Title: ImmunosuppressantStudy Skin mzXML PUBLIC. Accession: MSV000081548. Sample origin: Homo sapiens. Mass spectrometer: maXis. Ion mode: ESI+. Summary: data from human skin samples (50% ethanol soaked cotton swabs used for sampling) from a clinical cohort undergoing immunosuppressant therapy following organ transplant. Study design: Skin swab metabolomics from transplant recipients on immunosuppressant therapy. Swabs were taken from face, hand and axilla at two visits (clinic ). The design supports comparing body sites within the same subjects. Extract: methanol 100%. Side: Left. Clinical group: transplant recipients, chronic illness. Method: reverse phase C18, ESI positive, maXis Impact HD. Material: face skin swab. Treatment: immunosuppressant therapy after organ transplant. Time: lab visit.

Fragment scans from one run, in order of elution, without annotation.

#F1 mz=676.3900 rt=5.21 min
125.094:16 137.094:10 148.990:10 151.109:12 153.093:15 171.100:13 181.124:12 182.124:12 189.113:19 209.117:11 227.128:100 228.133:12 231.141:9 245.140:28 246.141:11 253.111:9 331.156:10 335.222:11 353.142:22 379.204:10 382.202:9 397.226:33 415.231:23 453.211:10 453.243:20 454.252:9 471.259:35 472.258:15 485.271:10 619.376:9 623.341:11 641.353:24 643.367:10 673.356:11 674.359:11 674.397:10

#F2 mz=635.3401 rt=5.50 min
125.096:8 127.079:6 171.104:5 172.108:6 183.103:7 184.076:6 190.106:5 203.132:10 208.143:6 221.137:7 227.129:14 241.139:8 249.111:36 250.112:12 267.119:7 275.199:6 333.210:6 375.245:9 377.221:6 379.149:5 389.231:6 401.220:6 409.219:18 410.224:5 411.242:10 427.223:6 447.235:18 447.290:5 448.240:5 449.246:6 475.233:9 476.246:7 519.322:5 599.345:5 633.363:13 635.342:100

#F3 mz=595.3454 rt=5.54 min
95.087:14 123.115:14 125.102:10 133.104:20 134.103:9 147.082:8 151.112:15 176.146:8 184.074:8 189.122:9 205.119:15 209.114:26 210.125:10 211.094:14 221.115:9 227.123:14 239.130:11 243.158:12 263.119:9 307.188:9 309.224:13 323.230:8 337.235:11 349.199:9 386.258:10 405.224:8 407.241:30 409.218:32 410.223:15 431.180:9 435.242:23 439.228:15 479.335:11 592.353:8 593.330:34 595.345:100

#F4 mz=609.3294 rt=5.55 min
82.078:6 93.074:6 107.085:8 121.103:5 125.096:7 127.108:7 137.058:5 143.069:5 149.130:5 184.113:6 189.115:7 190.120:10 195.099:9 195.161:6 211.094:6 211.139:5 213.111:10 227.127:18 229.136:6 236.145:7 249.121:5 321.202:5 345.197:5 399.234:6 400.234:6 409.219:6 421.175:6 421.223:29 422.227:7 423.227:6 427.359:7 437.216:16 438.215:7 607.352:10 607.381:10 609.324:100

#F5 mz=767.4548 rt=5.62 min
95.051:5 105.073:5 135.080:6 143.105:4 161.135:5 172.103:4 173.109:5 184.070:8 187.076:4 191.107:5 195.112:5 227.129:16 228.130:4 233.164:4 251.128:7 273.119:4 297.177:5 351.214:6 353.221:6 409.229:6 427.260:4 437.211:12 438.220:5 452.232:4 509.261:6 540.362:5 565.336:4 578.325:5 579.348:22 580.354:11 671.401:6 749.445:5 764.423:8 765.380:13 765.431:18 767.451:100

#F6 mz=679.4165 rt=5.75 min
116.123:7 156.106:10 167.108:13 169.163:8 181.121:10 184.075:15 189.107:9 207.129:7 224.132:7 227.132:22 228.131:7 239.119:11 249.108:17 251.157:7 258.138:7 279.231:7 321.130:8 369.155:10 373.231:12 398.228:9 411.327:8 423.242:8 435.246:11 451.224:8 452.323:12 453.245:8 461.279:8 475.249:7 489.243:7 491.310:8 492.311:8 515.316:17 529.236:7 573.844:7 677.371:100 679.414:63

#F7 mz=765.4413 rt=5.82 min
93.074:7 135.079:7 184.076:8 189.114:8 211.094:7 214.147:6 227.127:19 229.136:12 245.137:8 289.184:6 313.197:7 331.163:7 349.198:9 351.216:11 353.227:8 365.202:8 377.673:7 389.229:8 397.229:9 399.205:7 399.244:9 411.232:11 415.232:12 422.229:9 423.240:8 437.215:8 450.250:7 477.292:7 529.273:9 577.337:16 593.365:8 648.410:7 719.395:7 727.449:6 763.421:20 765.436:100

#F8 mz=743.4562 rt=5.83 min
95.085:13 143.106:10 151.079:13 153.091:20 163.075:15 165.095:10 171.101:23 189.113:18 191.105:11 193.123:14 211.142:11 227.127:100 228.131:19 245.143:13 276.202:12 293.208:15 299.172:10 306.209:10 319.189:11 349.226:11 351.205:10 369.219:10 397.222:15 399.236:22 400.238:11 413.215:11 415.237:17 416.242:17 519.331:16 537.334:19 555.348:10 569.327:12 740.326:11 740.411:19 740.468:12 741.389:10

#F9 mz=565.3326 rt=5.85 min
99.044:10 113.060:8 123.083:8 134.107:8 137.096:9 143.086:8 149.098:9 158.106:8 167.109:14 171.098:12 173.092:8 185.099:8 189.127:12 205.125:10 213.112:8 223.172:8 227.129:10 231.128:8 245.136:9 247.089:9 247.719:8 249.103:9 263.075:8 273.201:8 277.182:8 289.148:9 299.053:8 299.151:8 310.184:9 320.222:8 332.038:9 389.243:10 392.238:9 534.324:8 563.356:33 565.334:100

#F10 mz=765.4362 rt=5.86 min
107.088:8 109.102:9 129.073:8 151.072:8 151.111:10 171.116:11 181.125:11 189.114:23 193.122:8 195.105:14 211.093:16 219.168:9 227.128:28 233.082:8 233.119:11 249.108:8 263.133:8 296.179:8 349.202:12 351.219:11 351.253:8 397.219:13 415.229:10 437.175:8 437.215:36 438.217:11 441.261:11 455.273:10 493.314:9 505.354:8 525.187:8 577.337:25 579.294:8 579.340:21 763.431:27 765.437:100

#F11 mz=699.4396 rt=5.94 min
125.057:4 163.108:7 175.098:3 176.083:3 187.081:4 190.826:4 207.100:4 207.144:4 218.134:4 225.113:3 227.120:4 229.141:4 243.171:4 249.129:4 251.168:3 273.096:4 276.198:3 277.159:3 324.192:6 333.229:3 335.218:4 349.199:4 397.195:5 449.306:6 451.272:4 461.347:3 463.278:4 483.271:5 601.670:4 605.430:5 639.380:3 669.330:3 682.440:4 696.418:7 697.436:9 699.441:100

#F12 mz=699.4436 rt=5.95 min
87.061:4 94.068:4 113.060:6 124.088:4 125.093:4 135.083:5 140.057:6 145.099:5 151.111:4 157.106:8 167.112:4 171.072:5 177.086:4 195.137:5 213.105:5 217.197:4 219.139:5 227.125:5 245.142:7 247.138:4 257.154:5 275.191:6 305.210:6 315.234:6 353.215:4 400.206:4 445.287:6 453.167:5 511.334:5 523.306:5 605.426:14 681.434:6 696.426:7 697.381:10 697.429:14 699.443:100

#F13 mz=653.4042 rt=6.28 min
89.061:8 95.049:12 105.069:10 123.121:8 128.116:7 139.051:8 145.099:10 151.111:10 153.128:8 173.135:9 174.101:8 184.073:8 185.135:10 189.113:10 193.119:14 195.142:10 197.077:8 203.182:8 207.101:11 221.189:7 227.127:22 285.183:7 313.233:10 345.203:8 356.289:9 365.232:9 423.289:7 455.281:9 465.314:8 466.291:10 469.289:11 609.368:9 620.395:7 650.427:8 651.422:16 653.402:100

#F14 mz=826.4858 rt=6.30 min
53.948:4 91.041:6 124.999:5 125.097:10 151.082:4 165.134:4 171.100:9 184.075:4 189.114:25 209.155:5 217.195:4 227.128:90 228.131:9 229.136:4 235.095:4 239.237:6 245.139:100 246.143:15 255.229:5 275.203:5 275.261:4 283.260:5 307.189:4 313.275:61 314.240:5 314.279:15 315.280:5 331.201:4 483.368:31 484.371:15 485.307:4 485.372:8 531.362:4 665.399:5 824.465:4 826.493:6

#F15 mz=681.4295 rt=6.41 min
93.072:12 95.085:16 103.074:9 109.068:10 137.100:18 141.087:14 143.114:9 145.100:9 149.093:12 155.142:9 161.088:11 169.085:9 175.129:14 184.068:9 189.111:13 189.168:9 211.095:17 211.142:9 223.133:10 227.047:9 227.127:19 239.119:9 245.140:12 275.202:9 287.147:9 293.137:10 297.185:9 321.203:10 434.316:10 482.299:10 491.337:11 637.364:9 643.361:9 664.412:13 679.414:53 681.429:100

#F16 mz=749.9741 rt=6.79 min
89.060:5 109.104:3 111.040:4 125.096:3 131.070:6 133.085:10 134.092:4 173.119:3 177.109:7 195.115:3 199.104:4 211.096:4 221.140:4 225.105:3 227.126:5 239.146:4 240.239:5 261.132:5 283.201:3 283.263:100 284.266:26 291.196:4 295.114:3 327.197:4 393.207:4 419.226:3 437.240:10 460.282:3 481.258:6 543.384:5 563.345:5 631.485:3 730.429:4 746.406:4 747.436:7 748.429:4

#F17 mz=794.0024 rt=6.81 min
89.061:8 97.105:3 109.065:4 133.088:23 175.098:5 177.111:10 177.165:4 181.086:4 184.075:3 221.136:4 227.130:4 239.148:8 239.232:4 244.118:3 283.163:4 283.209:5 283.263:100 283.346:3 284.266:26 285.268:4 287.152:4 305.155:6 327.201:5 331.173:6 349.181:9 375.206:4 393.210:8 437.234:6 481.269:4 569.313:5 593.294:4 719.411:3 774.567:4 785.420:4 791.470:5 791.575:4

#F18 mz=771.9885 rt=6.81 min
89.061:8 123.118:3 133.086:11 137.063:3 139.074:3 155.070:3 175.093:4 177.113:10 181.087:3 184.074:5 227.127:4 228.130:4 231.173:4 251.122:3 255.232:12 261.133:5 263.086:3 283.263:100 284.234:3 284.266:32 285.268:9 331.170:6 375.198:4 376.198:3 393.203:4 393.241:4 437.239:4 449.258:4 455.244:3 505.269:4 523.269:3 632.433:4 697.357:4 724.368:3 741.363:3 769.488:4

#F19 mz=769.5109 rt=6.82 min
87.044:4 89.059:6 95.090:4 105.073:3 109.102:4 123.115:3 125.067:3 131.070:4 133.085:11 149.098:4 177.114:9 184.073:5 189.112:4 195.142:4 217.112:3 219.123:3 221.230:4 227.127:11 243.117:4 245.139:4 283.264:100 284.267:15 287.149:3 305.160:4 311.291:3 312.292:3 331.173:6 349.184:9 437.237:5 469.239:3 477.237:3 481.258:4 569.316:4 723.372:3 766.517:3 767.490:7

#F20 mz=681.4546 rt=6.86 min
125.095:15 133.088:7 135.083:5 137.055:5 167.106:9 175.094:6 184.076:6 185.130:5 209.084:5 227.126:18 229.142:5 243.123:7 245.140:7 251.161:5 265.137:5 277.223:6 283.263:100 284.268:17 305.157:8 311.253:11 313.281:6 329.079:6 349.190:5 355.276:6 371.220:5 401.216:5 407.246:6 409.219:6 435.323:8 447.187:5 447.282:8 483.378:6 493.340:5 495.345:5 663.410:5 679.430:15

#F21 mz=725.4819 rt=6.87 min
89.057:8 90.063:4 133.086:10 175.097:5 177.111:7 181.123:7 184.071:15 189.114:6 189.162:5 191.104:5 211.126:6 215.182:4 217.106:4 239.151:5 283.262:100 284.264:19 285.265:5 291.195:4 327.205:4 331.183:5 333.167:5 350.187:5 355.236:5 355.281:14 371.255:4 375.199:6 413.245:5 463.246:7 467.375:4 501.341:4 517.363:5 674.427:5 721.446:4 722.442:8 723.458:9 725.479:7

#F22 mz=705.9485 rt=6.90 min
81.062:5 89.058:9 95.052:7 125.098:9 126.097:5 139.107:8 175.006:5 177.111:8 181.097:5 184.073:7 189.114:10 227.127:20 249.112:7 261.139:7 283.262:100 284.266:21 285.270:7 287.155:6 317.227:5 349.193:8 393.201:5 397.214:9 398.226:8 415.234:9 437.214:10 455.338:5 479.352:7 491.251:7 519.327:5 545.332:5 569.328:6 593.322:6 640.439:6 652.442:5 703.432:10 704.446:6

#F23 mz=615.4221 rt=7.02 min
107.050:5 107.085:5 113.094:5 123.042:5 123.083:5 145.104:5 147.101:5 149.064:6 149.134:4 159.119:5 175.155:5 193.141:5 213.172:5 215.142:6 219.172:5 227.128:7 227.161:5 247.165:5 281.149:5 283.159:5 293.216:5 302.190:5 316.278:5 317.172:5 338.247:5 341.257:5 347.203:5 393.277:5 395.366:5 396.366:4 397.374:5 468.311:5 525.837:5 569.389:4 595.346:6 615.422:100

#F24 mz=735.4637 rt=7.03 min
81.067:8 125.094:13 149.135:9 153.093:8 157.099:8 165.090:14 167.107:13 197.122:10 227.124:12 231.134:8 254.193:9 267.081:9 308.167:9 332.172:10 336.206:8 347.188:9 371.260:9 377.247:9 383.180:9 399.235:9 436.224:10 438.227:9 493.337:10 499.329:9 503.306:8 546.342:10 547.363:14 548.358:9 575.381:10 607.415:9 635.385:9 674.356:9 679.433:10 717.462:13 733.448:50 735.463:100

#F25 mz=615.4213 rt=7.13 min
93.070:8 97.105:7 99.044:7 109.070:7 113.098:8 121.106:13 125.091:14 133.099:13 145.109:7 147.099:8 147.118:8 159.091:7 159.115:7 168.113:10 185.096:12 189.093:11 189.162:8 193.124:7 227.145:11 235.065:9 251.299:7 280.130:10 305.125:9 311.302:8 319.188:7 319.238:8 396.386:7 397.370:10 425.344:9 428.252:7 461.650:7 481.259:7 612.380:9 613.228:7 613.408:16 615.422:100

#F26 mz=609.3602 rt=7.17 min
83.048:10 107.087:16 125.099:10 127.075:15 134.066:9 135.078:14 137.094:16 154.092:10 171.103:12 186.113:10 209.080:16 209.120:12 211.090:19 215.142:12 239.122:24 243.212:10 275.199:15 283.265:21 331.189:11 335.183:16 337.198:10 347.164:10 349.258:12 371.248:12 393.225:32 394.223:13 394.287:10 395.371:10 407.250:10 421.252:34 465.242:12 535.442:10 589.422:10 607.351:11 607.421:20 609.362:100

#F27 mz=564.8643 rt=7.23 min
89.059:3 101.058:4 111.076:3 137.130:5 153.098:3 167.105:3 173.090:5 189.163:3 191.107:3 204.171:3 204.946:3 231.102:4 239.131:5 267.163:3 269.243:3 283.265:100 284.269:30 307.258:4 311.300:4 325.133:3 334.220:3 348.171:3 349.190:5 377.211:5 401.263:3 419.211:3 437.241:3 469.370:4 471.273:3 480.252:3 525.307:3 529.420:3 562.351:4 563.357:7

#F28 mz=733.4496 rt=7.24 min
125.099:8 141.168:5 143.115:6 147.082:5 189.112:7 201.169:5 223.131:5 225.164:5 227.127:14 237.233:5 243.121:5 245.136:6 259.132:7 269.166:8 280.211:5 301.132:5 311.293:5 319.225:7 333.197:5 339.263:6 383.236:5 397.218:7 411.318:5 419.235:5 420.233:5 436.332:5 437.216:19 449.289:6 525.378:5 543.323:8 545.343:15 546.341:6 547.346:13 730.464:6 731.437:22 733.449:100

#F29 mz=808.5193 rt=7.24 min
95.046:6 113.059:10 131.070:9 133.085:19 179.102:8 184.072:13 199.102:7 219.121:7 227.130:10 261.181:7 267.159:6 283.174:6 311.293:100 312.299:43 321.240:6 332.174:6 350.185:8 371.234:8 377.321:7 393.215:13 394.211:7 437.235:11 438.229:7 447.311:8 483.369:7 547.377:7 551.362:7 557.801:6 569.314:11 609.326:8 645.461:7 766.493:7 800.499:10 805.543:8 806.481:8 806.540:8

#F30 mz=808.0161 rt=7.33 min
89.059:9 97.100:2 109.104:3 111.044:3 121.100:3 133.086:8 177.112:7 184.072:11 217.108:3 227.128:3 243.123:5 249.260:3 261.129:3 283.180:5 305.160:5 311.294:100 312.298:29 313.303:3 349.193:3 375.205:3 393.208:3 409.303:3 419.234:4 420.250:3 437.235:6 438.238:3 481.257:4 525.291:4 526.290:3 551.317:3 653.326:3 803.513:3 804.521:13 805.513:3 805.527:10 806.509:5

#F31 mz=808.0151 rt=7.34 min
89.059:5 123.118:3 125.095:5 131.067:2 133.085:6 137.059:4 139.076:2 151.148:3 155.074:3 177.111:3 184.074:10 219.128:3 221.136:3 227.138:3 239.149:2 243.124:3 267.268:4 283.173:3 287.146:3 305.162:2 311.293:100 312.297:17 331.174:4 349.184:4 375.202:3 393.206:4 419.234:2 437.238:4 482.266:3 525.283:3 571.417:3 659.462:3 803.513:3 804.513:22 805.516:14 806.515:6

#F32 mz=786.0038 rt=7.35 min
87.043:4 89.060:4 95.085:3 99.119:3 109.100:4 125.090:4 133.087:8 140.069:5 175.098:3 177.113:7 184.074:9 199.094:5 227.127:3 239.147:6 243.126:3 249.250:3 283.175:3 283.261:3 287.162:3 305.157:4 311.294:100 312.297:28 313.296:3 349.185:4 371.225:3 377.208:4 393.206:11 437.239:6 438.239:3 472.294:3 481.264:7 482.281:4 531.362:3 572.422:3 615.439:3 659.476:3

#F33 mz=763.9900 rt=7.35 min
89.059:4 95.089:3 121.061:4 130.057:3 133.086:11 134.089:4 137.059:4 175.100:3 177.110:4 184.072:4 189.111:3 199.099:5 203.143:4 217.103:4 227.129:5 261.133:3 305.158:5 311.294:100 312.298:20 313.300:5 327.207:3 331.173:5 349.185:3 365.227:3 393.211:8 419.229:5 437.233:9 481.259:4 493.342:3 525.287:4 565.282:3 571.415:3 760.419:4 760.489:14 761.487:17 762.445:3

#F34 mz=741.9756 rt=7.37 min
86.110:4 89.068:3 95.084:6 133.086:9 137.060:7 177.115:6 178.126:5 195.122:4 199.095:4 201.113:5 217.107:10 227.131:6 228.129:4 239.143:5 243.124:8 245.140:5 265.167:4 267.269:4 283.264:6 295.224:4 311.294:100 312.299:25 313.298:7 333.176:5 337.273:4 349.179:4 393.217:6 429.288:5 437.241:6 438.239:6 463.251:5 467.348:4 571.417:4 659.462:5 665.444:4 707.462:4

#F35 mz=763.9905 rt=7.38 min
89.060:4 97.100:4 109.103:3 123.120:4 133.086:10 177.113:7 184.071:3 227.124:4 243.120:3 279.236:3 283.016:4 283.188:3 287.149:3 305.155:5 311.295:100 312.297:40 313.300:5 331.175:3 333.208:3 349.184:4 350.185:3 375.198:5 393.212:3 435.315:3 437.233:4 438.235:3 481.260:3 482.264:3 525.285:3 615.442:3 616.463:3 635.318:3 645.414:3 746.510:4 760.496:12 761.487:15

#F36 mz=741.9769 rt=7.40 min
89.061:5 111.118:5 133.087:18 134.091:4 145.101:4 151.115:4 177.111:7 181.086:4 189.112:5 191.105:4 201.117:4 217.100:5 218.108:4 223.092:4 227.131:6 243.119:5 267.266:8 283.263:28 284.265:9 305.158:8 306.165:6 311.295:100 312.299:23 313.301:4 314.308:5 349.178:3 376.208:4 393.206:7 417.226:3 481.259:4 543.311:4 553.421:4 610.298:4 629.351:3 739.480:4 740.473:5

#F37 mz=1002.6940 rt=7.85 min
89.060:4 111.043:4 131.075:2 133.086:4 155.071:4 173.077:2 177.112:7 183.101:2 195.122:4 199.096:3 218.111:3 223.093:2 233.115:3 267.273:3 309.210:4 311.181:2 311.294:100 311.389:3 312.298:23 312.356:3 313.302:2 327.207:4 340.394:4 341.399:3 407.252:2 417.263:3 429.371:2 487.399:3 505.346:4 515.328:2 519.415:2 521.343:3 549.374:3 985.672:3 999.645:2 1002.688:14

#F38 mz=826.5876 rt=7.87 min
85.031:5 89.010:7 89.064:5 99.044:5 111.043:12 111.118:6 126.133:6 137.134:6 155.071:8 177.110:5 191.106:10 195.078:6 211.046:6 223.083:7 227.132:12 237.113:6 239.143:9 283.266:6 311.293:100 312.299:20 365.230:6 385.218:8 395.253:5 409.175:6 430.217:5 459.282:7 471.298:6 471.337:6 503.387:5 521.389:5 523.292:6 611.357:6 645.487:6 823.551:10 824.510:7 824.577:11

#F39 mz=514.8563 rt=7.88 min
81.069:3 87.048:3 95.087:6 99.043:3 109.102:6 119.085:5 125.094:4 127.148:4 135.053:4 137.132:3 139.111:8 144.075:3 151.114:3 151.153:4 161.100:3 162.138:3 165.092:6 177.116:4 183.114:4 184.151:4 189.113:3 203.127:7 241.148:6 243.158:3 251.247:4 311.295:100 312.298:21 313.272:9 313.301:3 339.293:7 353.273:4 355.316:3 435.215:4 443.263:4 497.396:4

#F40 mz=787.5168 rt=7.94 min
89.060:2 97.100:2 113.094:2 125.095:2 177.118:2 184.072:8 187.081:2 188.153:2 198.985:2 204.071:2 213.055:2 227.131:3 289.155:2 309.171:2 311.293:20 312.297:12 313.307:5 321.134:2 331.240:2 347.179:2 355.225:2 363.287:2 392.206:2 425.360:2 440.333:2 484.265:2 487.312:2 503.297:2 519.339:3 531.299:3 784.464:2 784.510:3 785.469:4 785.522:7 785.978:2 787.518:100
